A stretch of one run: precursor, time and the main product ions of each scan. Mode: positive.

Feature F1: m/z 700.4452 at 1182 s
mz,intensity
101.072,14
201.124,26
215.139,13
217.137,14
229.118,100
229.152,18
231.171,18
242.149,87
261.163,15
263.136,33
314.202,30
328.181,32
341.218,20
342.203,74
343.210,24
355.244,14
357.179,18
359.229,32
470.261,60
471.261,13
472.312,15
583.351,16

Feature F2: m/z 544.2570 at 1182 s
mz,intensity
110.069,16
120.079,19
129.107,15
132.083,12
132.103,12
142.064,11
159.091,100
160.095,18
166.087,15
187.088,27
197.127,12
223.110,11
229.118,14
284.102,23
301.156,22
302.155,20
368.142,13
385.150,16
386.154,12
395.129,19
396.140,17
428.139,16

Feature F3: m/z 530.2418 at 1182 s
mz,intensity
98.063,7
118.087,15
120.083,26
130.066,13
132.080,21
141.100,9
159.092,100
160.095,10
170.057,11
187.087,14
188.093,11
200.141,8
205.102,10
228.157,8
229.117,13
272.182,10
274.121,13
287.139,27
300.175,10
364.672,8
385.150,14
424.482,8

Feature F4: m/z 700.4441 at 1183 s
mz,intensity
118.086,24
131.115,17
197.127,18
201.123,14
214.151,19
215.136,15
217.134,12
229.118,100
230.121,17
242.151,88
263.140,37
264.140,20
328.186,18
341.215,22
342.202,65
343.206,13
359.228,41
439.218,12
455.286,12
470.265,38
471.267,22
583.354,25

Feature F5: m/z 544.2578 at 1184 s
mz,intensity
120.081,13
129.100,6
130.065,12
159.092,100
160.094,12
170.059,7
173.128,6
187.089,20
188.069,15
197.126,11
201.121,11
205.098,6
212.092,8
226.125,8
253.171,6
284.100,7
301.153,26
302.113,9
318.183,14
385.151,8
395.141,9
480.262,8

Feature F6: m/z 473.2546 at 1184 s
mz,intensity
79.007,5
117.055,4
118.075,4
120.080,30
132.103,4
143.120,6
155.132,5
162.093,6
166.085,6
169.134,12
185.135,4
197.132,5
201.122,8
215.139,100
216.140,10
227.174,6
229.150,5
231.115,21
232.117,4
263.138,4
286.089,5
362.171,9

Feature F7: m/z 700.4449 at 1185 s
mz,intensity
118.085,23
120.078,16
159.090,18
185.132,15
187.104,14
201.122,27
215.141,18
217.138,20
229.117,100
230.123,14
231.175,18
242.150,73
243.153,22
263.140,35
341.214,29
342.202,47
343.206,14
359.227,56
452.253,18
470.257,58
471.258,25
583.343,17

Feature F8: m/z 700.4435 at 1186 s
mz,intensity
118.085,23
120.082,28
197.132,20
201.122,44
214.153,26
215.138,21
217.135,26
225.120,31
229.118,85
242.148,100
243.151,19
263.142,53
328.188,21
341.219,20
342.202,71
343.205,71
349.149,22
355.234,23
359.227,34
453.234,19
470.258,63
583.346,38

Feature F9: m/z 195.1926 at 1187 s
mz,intensity
83.063,21
85.931,11
95.060,75
96.068,100
97.068,9
108.961,12
109.077,99
110.083,13
123.092,33
130.065,11
137.112,26
149.059,12
165.078,13
178.155,11

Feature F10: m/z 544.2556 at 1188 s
mz,intensity
120.081,8
129.102,20
130.063,10
132.081,10
132.097,7
155.079,9
159.092,100
160.093,20
170.063,9
185.131,7
187.086,16
205.103,7
217.137,8
229.116,7
229.153,7
263.130,10
283.109,8
284.103,8
300.165,7
301.153,20
319.180,7
385.148,9

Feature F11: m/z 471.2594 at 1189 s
mz,intensity
110.094,9
120.080,24
132.103,37
136.076,15
169.132,20
175.085,9
181.062,24
185.192,9
197.124,11
199.070,32
201.122,15
215.138,100
216.143,20
221.071,9
227.065,38
230.159,9
231.113,21
239.142,9
263.143,14
294.143,20
343.809,12
344.189,13

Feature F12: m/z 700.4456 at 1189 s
mz,intensity
101.072,20
120.081,24
174.087,30
201.123,69
202.083,29
229.119,69
229.158,14
230.119,18
242.150,100
243.150,16
245.130,16
328.182,15
331.139,14
341.218,18
342.202,72
343.203,17
355.236,20
359.227,50
360.225,18
470.262,43
471.265,17
538.327,16

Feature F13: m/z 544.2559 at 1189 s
mz,intensity
102.056,8
110.072,10
113.070,10
120.081,9
130.064,19
132.100,9
136.076,10
159.091,100
160.095,19
187.085,15
217.140,8
229.156,10
255.107,8
278.077,7
279.165,8
284.103,11
301.159,15
309.152,9
318.182,13
385.154,11
395.129,8
396.151,11

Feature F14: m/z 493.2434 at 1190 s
mz,intensity
120.084,14
129.104,15
132.097,10
133.086,10
139.041,11
144.065,11
159.091,14
185.159,14
214.133,11
217.134,12
219.119,11
229.149,13
240.102,11
249.048,26
255.126,12
267.057,26
267.166,26
334.171,10
380.142,100
396.155,40
397.154,12
449.217,12

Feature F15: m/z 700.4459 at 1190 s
mz,intensity
118.087,17
120.082,25
174.087,49
201.123,42
214.156,20
217.138,19
225.125,22
229.118,80
242.151,100
243.153,28
328.186,24
331.141,18
332.124,15
341.217,35
342.202,99
343.204,15
349.152,36
355.233,17
359.227,45
470.260,69
471.264,22
583.345,28

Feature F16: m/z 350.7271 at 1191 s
mz,intensity
101.071,23
118.085,20
120.084,8
131.120,20
136.085,8
156.099,11
184.097,11
185.162,9
188.071,8
196.138,8
201.124,100
202.129,13
203.762,9
208.095,9
214.154,8
229.118,79
230.118,18
242.151,40
297.183,10
324.193,10
342.200,19
344.218,8

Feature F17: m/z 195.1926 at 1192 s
mz,intensity
83.058,17
85.063,11
95.061,40
96.068,72
97.081,10
105.071,12
108.871,8
108.972,8
108.999,9
109.076,100
110.084,7
116.973,8
117.059,9
123.093,35
124.098,8
137.106,52
144.082,8
190.922,8

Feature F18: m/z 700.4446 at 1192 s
mz,intensity
118.085,22
120.081,29
174.086,14
201.123,37
202.083,13
215.140,19
217.135,11
229.118,90
230.121,10
231.166,9
242.150,60
243.152,10
263.138,10
341.218,24
342.202,100
343.202,13
349.151,16
355.231,11
357.175,11
359.229,36
470.259,52
583.348,13

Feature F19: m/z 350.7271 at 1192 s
mz,intensity
101.069,21
118.087,21
130.066,11
131.119,22
132.125,15
156.101,15
183.112,19
185.164,17
201.123,100
202.124,29
206.030,12
214.162,21
225.124,16
227.176,13
229.118,80
230.124,22
242.151,33
269.185,25
282.070,12
296.201,12
327.996,12
342.204,22

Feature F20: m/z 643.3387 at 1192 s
mz,intensity
113.069,11
120.082,14
129.104,14
136.076,11
159.091,26
182.077,11
188.070,23
201.125,19
205.097,54
206.102,18
215.138,16
265.129,14
283.136,13
309.122,12
318.179,42
319.182,14
326.146,100
327.146,21
394.202,18
396.212,14
411.239,11
439.231,24

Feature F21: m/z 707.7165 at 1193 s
mz,intensity
115.051,5
120.083,14
157.061,6
158.058,5
174.086,13
202.083,12
216.144,7
229.154,100
230.154,6
247.066,6
264.139,8
300.189,6
321.157,5
332.143,8
349.149,13
372.952,5
376.216,6
389.182,5
433.230,5
448.221,8
646.351,5
703.380,7

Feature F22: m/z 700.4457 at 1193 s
mz,intensity
120.080,54
174.088,28
201.121,29
202.084,47
214.156,16
215.141,18
217.138,16
229.118,98
235.108,18
242.150,90
331.138,29
341.219,22
342.202,100
349.151,39
355.233,25
357.176,17
359.229,34
360.234,22
455.278,16
470.259,81
471.268,25
583.345,28

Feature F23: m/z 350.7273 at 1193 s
mz,intensity
101.071,27
107.135,10
118.086,28
120.042,10
120.082,14
130.063,14
131.118,23
132.081,9
188.076,11
201.123,100
202.125,15
214.152,23
222.143,11
225.125,15
227.020,11
229.119,70
242.149,45
267.189,11
303.204,11
324.182,14
342.103,10
342.198,19

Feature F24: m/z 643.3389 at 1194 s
mz,intensity
120.080,27
129.102,30
131.051,17
136.074,14
159.093,23
188.068,38
205.098,25
206.094,14
215.130,14
221.129,15
229.155,16
265.124,18
283.143,22
309.120,19
318.180,41
319.179,16
326.146,100
327.150,26
396.220,31
411.235,14
412.226,14
439.223,17

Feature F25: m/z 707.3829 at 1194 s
mz,intensity
120.081,35
121.087,12
157.059,9
174.088,10
175.086,11
183.147,8
202.081,29
229.126,13
229.156,100
230.159,17
247.077,12
263.138,12
300.190,13
303.148,9
318.185,11
332.134,9
349.149,29
350.157,9
360.231,9
448.218,16
546.332,10
704.376,9

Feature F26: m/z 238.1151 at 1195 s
mz,intensity
103.055,30
104.059,9
105.066,3
107.080,3
119.087,4
119.903,3
119.933,4
120.081,100
121.084,17
122.072,3
122.088,3
130.066,3
145.945,3
149.040,3
180.175,3
190.039,3
213.032,3

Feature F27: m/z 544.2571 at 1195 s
mz,intensity
120.080,27
130.065,12
132.100,6
159.091,100
160.095,13
187.085,11
199.068,8
211.143,8
217.135,7
227.065,7
235.105,8
243.171,6
251.112,6
263.064,7
263.107,8
284.102,8
301.155,9
318.175,7
367.143,9
385.148,13
429.148,7
541.229,7

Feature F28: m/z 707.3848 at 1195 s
mz,intensity
120.079,32
121.084,11
157.060,10
174.088,35
202.083,34
215.140,34
217.134,11
219.150,9
226.116,12
229.154,100
263.141,17
264.140,11
332.146,11
349.148,25
350.147,18
351.167,11
373.182,10
392.154,10
448.221,12
449.213,15
646.347,10
704.843,13

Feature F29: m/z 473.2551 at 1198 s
mz,intensity
112.112,5
114.059,5
120.082,27
130.068,7
141.975,5
162.090,9
167.084,5
170.964,5
171.075,5
187.147,5
215.139,100
216.143,17
230.143,6
231.113,15
231.164,8
232.109,6
233.057,5
300.151,5
306.682,5
332.150,5
356.175,6
461.250,5

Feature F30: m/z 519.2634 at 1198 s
mz,intensity
113.114,7
120.082,100
129.066,12
136.074,13
153.057,7
159.093,9
166.087,7
195.077,10
197.125,8
212.100,9
213.086,14
234.167,7
240.098,11
241.087,12
259.108,10
261.131,8
263.099,7
279.169,20
280.173,11
308.077,8
338.250,7
465.199,7

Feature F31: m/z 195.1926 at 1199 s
mz,intensity
74.044,16
95.060,67
96.068,64
97.066,18
106.064,12
109.076,100
110.083,36
123.092,22
124.094,11
137.107,31
138.066,10
138.109,11
145.081,11
151.049,12
153.998,10
177.106,10

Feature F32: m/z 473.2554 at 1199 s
mz,intensity
103.060,3
116.075,3
120.081,26
121.081,4
133.091,4
162.091,4
169.133,11
171.075,3
187.107,3
197.125,6
212.105,4
215.139,100
215.243,3
216.142,11
231.114,16
232.113,6
251.134,3
255.113,3
259.115,7
357.125,4
362.170,4
378.199,3

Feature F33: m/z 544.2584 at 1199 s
mz,intensity
120.081,27
130.067,16
132.103,11
144.078,12
159.092,100
166.088,10
167.076,10
181.061,18
187.088,32
188.071,12
199.182,11
229.152,18
263.139,10
269.122,10
274.113,12
294.157,10
301.154,19
302.117,16
385.151,14
413.149,12
428.144,11
542.242,10

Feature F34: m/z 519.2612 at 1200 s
mz,intensity
86.093,7
106.047,6
117.060,6
120.081,100
129.065,8
132.102,15
136.075,7
166.083,15
167.079,7
195.076,11
197.129,10
212.104,8
230.143,6
233.166,7
240.101,10
241.083,7
255.142,10
259.096,7
262.141,6
279.171,16
296.138,6
341.127,6

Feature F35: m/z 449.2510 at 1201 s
mz,intensity
51.917,4
112.037,4
120.080,22
121.108,4
139.967,4
166.087,4
172.075,4
188.067,4
219.112,6
231.103,4
231.142,5
246.123,6
247.106,9
265.116,15
318.137,4
321.226,4
336.153,100
337.156,18
338.158,6
339.154,4
348.187,4
394.048,4

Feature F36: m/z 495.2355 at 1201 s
mz,intensity
120.081,20
129.101,10
136.072,8
140.065,9
144.080,9
163.087,9
185.173,8
202.119,9
237.124,11
281.086,13
285.123,14
299.100,18
362.151,9
363.238,10
378.136,15
379.142,20
380.143,13
381.151,14
389.268,10
396.152,100
397.154,24
398.161,12

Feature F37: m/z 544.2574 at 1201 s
mz,intensity
120.077,13
129.105,15
132.103,12
144.081,17
159.092,100
174.057,24
187.086,25
195.189,15
201.120,15
217.138,14
227.119,13
229.154,24
263.067,13
268.172,13
272.170,18
284.109,14
301.156,35
302.121,14
385.146,16
395.131,14
496.231,13
541.224,15

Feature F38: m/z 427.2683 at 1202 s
mz,intensity
101.070,7
120.081,6
129.069,7
130.072,8
132.102,86
133.106,16
135.062,7
141.067,12
152.110,6
155.080,11
157.133,38
159.140,6
167.120,6
168.986,6
185.129,9
196.191,10
197.127,100
198.132,24
203.138,30
225.120,12
307.121,6
343.164,7

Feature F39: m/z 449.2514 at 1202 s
mz,intensity
118.073,4
120.082,14
121.081,5
133.082,4
166.087,14
188.067,5
197.131,6
201.123,5
219.112,7
229.153,4
247.104,13
259.156,4
265.115,10
266.119,4
286.111,5
290.152,4
312.960,4
336.152,100
337.118,5
337.159,19
338.167,5
403.230,6

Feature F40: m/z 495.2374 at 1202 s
mz,intensity
120.082,14
138.055,13
143.120,6
157.107,5
195.184,5
201.127,9
214.118,6
227.122,5
230.113,6
237.122,14
245.190,6
281.081,6
289.139,6
295.111,10
298.971,6
299.095,17
300.141,5
320.116,5
396.151,100
397.158,26
412.145,6
449.209,10

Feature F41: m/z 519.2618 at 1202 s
mz,intensity
120.081,100
121.085,9
132.103,11
136.073,10
159.089,13
166.086,27
168.088,7
173.131,11
195.074,12
197.129,9
213.090,8
230.167,8
235.102,11
239.157,7
241.085,9
259.103,14
277.114,11
279.171,26
280.166,15
353.244,8
388.153,7
400.189,8

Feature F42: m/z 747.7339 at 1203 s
mz,intensity
104.054,13
166.091,11
202.083,10
203.140,11
229.060,15
246.090,100
247.097,15
248.085,16
263.142,11
315.113,12
333.122,17
397.285,15
433.259,11
446.265,19
448.228,12
462.172,13
480.200,18
510.361,13
579.270,13
583.224,17
585.218,11
703.377,11

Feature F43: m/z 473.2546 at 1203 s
mz,intensity
120.080,16
121.084,3
169.134,8
170.140,4
186.092,3
215.139,100
216.141,16
231.113,18
232.118,5

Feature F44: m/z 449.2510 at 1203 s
mz,intensity
112.037,6
115.057,5
120.083,13
147.047,5
154.082,9
158.091,5
163.079,5
171.081,6
197.128,9
199.076,5
219.112,8
234.936,5
246.120,5
247.105,13
250.936,5
255.091,5
265.116,8
294.113,5
317.152,9
336.152,100
337.153,25
338.112,5

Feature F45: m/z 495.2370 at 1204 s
mz,intensity
102.036,6
113.067,5
120.081,11
132.102,6
138.052,6
157.045,6
199.050,6
207.110,7
209.099,5
237.124,8
269.185,6
281.088,8
284.117,6
299.098,10
329.167,7
378.140,12
380.153,12
395.173,9
396.153,100
397.158,35
398.157,6
449.220,8

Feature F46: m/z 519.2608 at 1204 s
mz,intensity
120.081,100
121.083,15
132.102,13
159.094,10
166.089,12
195.184,13
196.102,9
197.128,19
198.129,9
211.106,10
213.084,10
241.082,32
244.099,9
251.036,9
257.130,9
259.109,14
261.153,9
263.146,14
284.182,9
286.135,9
321.137,9
517.212,10

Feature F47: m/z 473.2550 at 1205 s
mz,intensity
120.081,24
162.090,4
169.134,7
186.089,4
197.127,3
215.139,100
216.141,18
231.113,26
232.116,3

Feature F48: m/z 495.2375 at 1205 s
mz,intensity
107.047,6
118.086,9
136.076,7
138.052,11
139.058,6
173.076,6
201.097,10
211.118,6
237.122,17
299.100,10
334.146,8
350.143,6
366.134,7
378.128,7
380.141,6
381.171,7
384.178,6
396.152,100
397.156,35
398.161,7
484.214,6
486.221,6

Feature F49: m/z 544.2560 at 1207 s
mz,intensity
120.078,27
130.066,34
136.076,18
159.092,100
160.093,28
169.132,30
170.058,13
172.047,11
186.132,15
187.086,19
197.132,16
201.121,27
223.116,10
231.162,10
272.175,12
301.153,20
367.141,10
394.143,16
395.136,14
428.142,13
430.214,11
542.224,16

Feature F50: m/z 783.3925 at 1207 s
mz,intensity
159.094,15
183.150,66
184.124,10
205.097,21
211.147,33
229.155,18
334.138,13
344.056,10
369.137,59
376.165,11
415.233,100
416.233,23
429.226,10
449.182,15
466.195,33
467.196,35
551.280,13
562.247,12
565.334,10
579.280,29
580.282,15
639.403,10

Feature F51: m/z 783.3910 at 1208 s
mz,intensity
120.027,9
120.083,13
181.099,7
183.150,30
205.094,16
211.147,34
241.083,11
263.141,12
277.160,7
318.179,8
369.141,52
370.136,16
415.233,100
416.237,23
417.235,9
466.189,35
467.189,10
468.195,7
551.282,32
552.288,14
579.283,15
580.270,9

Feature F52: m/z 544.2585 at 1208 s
mz,intensity
103.055,7
120.081,13
126.098,7
130.065,13
142.096,5
143.115,6
159.092,100
160.091,10
166.087,9
187.085,17
188.071,6
201.118,8
217.130,7
251.103,6
272.160,7
284.100,8
301.153,24
302.158,9
316.165,6
385.152,13
395.137,14
542.227,6

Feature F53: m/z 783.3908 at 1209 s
mz,intensity
183.149,48
184.150,13
205.098,10
211.144,28
217.146,9
223.112,12
245.174,9
311.204,11
369.141,89
370.145,21
415.230,100
416.237,29
438.190,10
449.220,11
466.191,48
467.193,17
501.150,9
535.255,12
551.285,18
552.286,13
579.277,11
580.270,9

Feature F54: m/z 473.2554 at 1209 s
mz,intensity
120.081,47
121.088,15
130.070,13
132.101,15
162.091,23
195.079,12
211.997,9
215.139,100
216.143,13
226.121,11
227.122,9
231.112,29
239.142,9
240.139,8
243.140,8
251.141,9
264.119,11
267.141,10
274.130,8
362.170,14
413.135,9
436.169,9

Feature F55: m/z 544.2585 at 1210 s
mz,intensity
120.080,13
129.099,11
130.066,18
132.102,17
144.082,12
159.091,100
181.060,10
187.087,13
197.128,9
198.134,9
199.183,7
217.133,8
225.119,7
229.119,8
229.154,11
256.104,10
272.172,8
301.156,16
302.159,17
318.178,8
385.148,11
395.125,9

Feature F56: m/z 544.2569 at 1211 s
mz,intensity
115.087,9
120.082,22
132.079,9
132.103,17
152.072,9
159.090,100
160.093,17
170.058,10
172.114,9
185.054,12
187.086,14
198.123,12
199.179,14
201.120,10
274.120,10
300.182,16
301.151,21
302.110,16
317.152,10
326.181,9
329.170,11
385.146,13

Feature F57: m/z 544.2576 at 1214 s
mz,intensity
120.081,11
132.102,13
157.100,15
159.090,100
160.090,14
161.099,12
187.089,28
195.187,22
205.115,12
227.068,9
227.119,15
230.152,11
263.137,14
272.174,10
274.116,10
301.154,20
302.111,11
302.153,19
318.181,13
367.140,10
385.158,10
429.139,10

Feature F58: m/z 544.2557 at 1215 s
mz,intensity
120.080,15
130.065,9
132.079,12
159.091,100
160.095,24
187.085,10
188.072,8
195.184,24
202.125,8
205.116,15
217.101,8
229.113,9
235.072,8
274.123,8
301.154,27
302.120,8
367.144,10
385.149,9
411.149,8
428.143,19
541.215,13
542.226,11

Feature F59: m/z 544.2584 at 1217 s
mz,intensity
120.082,20
132.101,12
136.083,10
159.092,100
160.096,15
187.086,22
195.187,21
205.113,10
242.158,11
263.060,11
272.168,11
274.115,12
281.077,15
301.157,31
302.118,14
302.147,16
367.144,11
385.159,17
428.143,19
430.162,12
541.225,12
542.222,12

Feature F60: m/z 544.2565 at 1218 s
mz,intensity
120.082,14
129.105,7
132.082,7
132.100,8
144.078,8
159.092,100
160.095,26
187.087,19
188.071,10
205.097,14
245.184,9
263.065,7
281.073,7
297.114,8
301.155,28
302.158,7
385.149,13
395.145,11
428.145,17
429.145,14
541.227,11
542.231,12

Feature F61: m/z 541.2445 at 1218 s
mz,intensity
120.081,24
130.065,11
132.081,13
132.102,14
136.075,12
159.092,100
166.085,31
170.059,10
187.088,26
201.128,14
229.124,11
233.169,14
235.068,25
263.064,17
281.074,14
298.138,11
301.155,33
367.137,19
385.149,19
395.131,11
428.143,80
429.145,16

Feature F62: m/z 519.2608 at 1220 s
mz,intensity
103.051,5
120.081,100
121.084,12
132.101,9
133.104,4
136.080,4
166.084,6
173.095,3
195.076,4
201.120,4
213.088,8
233.168,4
241.083,11
242.079,3
279.173,12
280.169,3
319.174,3
342.142,5
354.283,4

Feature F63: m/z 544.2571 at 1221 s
mz,intensity
129.102,8
130.065,14
132.081,8
132.102,15
159.093,100
160.095,16
188.068,9
201.124,10
227.068,11
235.073,11
259.114,11
264.066,9
272.179,10
284.097,12
285.108,9
301.154,31
302.114,8
302.152,14
384.169,10
395.132,9
428.142,18
541.227,17

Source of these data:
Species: Homo sapiens
Mass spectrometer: maXis
Study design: Sputum samples from people with cystic fibrosis are compared with samples from non-CF (healthy) individuals by LC-MS/MS on a maXis instrument. The design supports a comparison of disease groups.
Clinical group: cystic fibrosis
Material: sputum
Method: maXis instrument, HPLC
Dataset: CF sputum HPLC CF v non-CF maxis
Repository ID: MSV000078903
